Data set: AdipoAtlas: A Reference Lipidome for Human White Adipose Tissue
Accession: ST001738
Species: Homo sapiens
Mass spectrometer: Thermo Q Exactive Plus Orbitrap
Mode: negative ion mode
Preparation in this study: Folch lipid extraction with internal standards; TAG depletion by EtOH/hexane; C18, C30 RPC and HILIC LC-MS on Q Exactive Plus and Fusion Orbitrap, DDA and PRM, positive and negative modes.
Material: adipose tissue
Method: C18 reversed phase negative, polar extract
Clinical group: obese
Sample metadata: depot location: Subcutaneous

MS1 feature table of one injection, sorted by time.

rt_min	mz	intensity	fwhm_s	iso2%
15.50	918.548	4.4e4	12	-
15.50	797.534	4.0e4	12	-
15.50	795.518	3.9e4	10	-
15.50	1005.498	3.5e4	12	-
15.53	734.554	5.1e5	12	-
15.53	850.560	2.4e5	18	-
15.53	869.523	1.1e5	12	-
15.53	216.937	4.2e4	7	-
15.53	762.508	4.0e4	17	-
15.53	852.566	3.8e4	12	-
15.58	1173.760	1.6e5	9	-
15.64	828.563	7.0e4	12	-
15.67	829.566	3.5e4	9	-
15.68	824.545	5.1e5	12	-
15.68	892.532	9.4e4	12	-
15.68	538.484	9.3e4	11	-
15.68	745.502	5.1e4	10	-
15.68	960.519	4.9e4	11	-
15.73	893.535	4.1e4	11	-
15.73	771.518	4.0e4	12	-
15.74	1175.776	1.9e5	9	-
15.74	762.529	6.1e4	14	-
15.74	759.566	4.1e4	13	-
15.74	780.518	4.0e4	11	-
15.78	1176.779	1.4e5	10	12
15.78	763.560	4.3e4	14	-
15.80	216.937	4.6e4	18	-
15.83	296.951	5.3e4	28	-
15.83	894.548	4.6e4	16	-
15.84	310.931	7.4e5	34	-
15.84	362.941	4.0e5	74	-
15.84	800.545	3.5e5	20	-
15.84	826.561	2.3e5	19	-
15.84	205.014	1.1e5	10	-
15.84	808.550	1.0e5	8	14
15.84	868.532	7.2e4	18	-
15.84	812.545	5.3e4	10	-
15.85	294.953	3.4e5	192	-
15.85	204.017	8.2e4	10	-
15.85	221.025	6.6e4	60	-
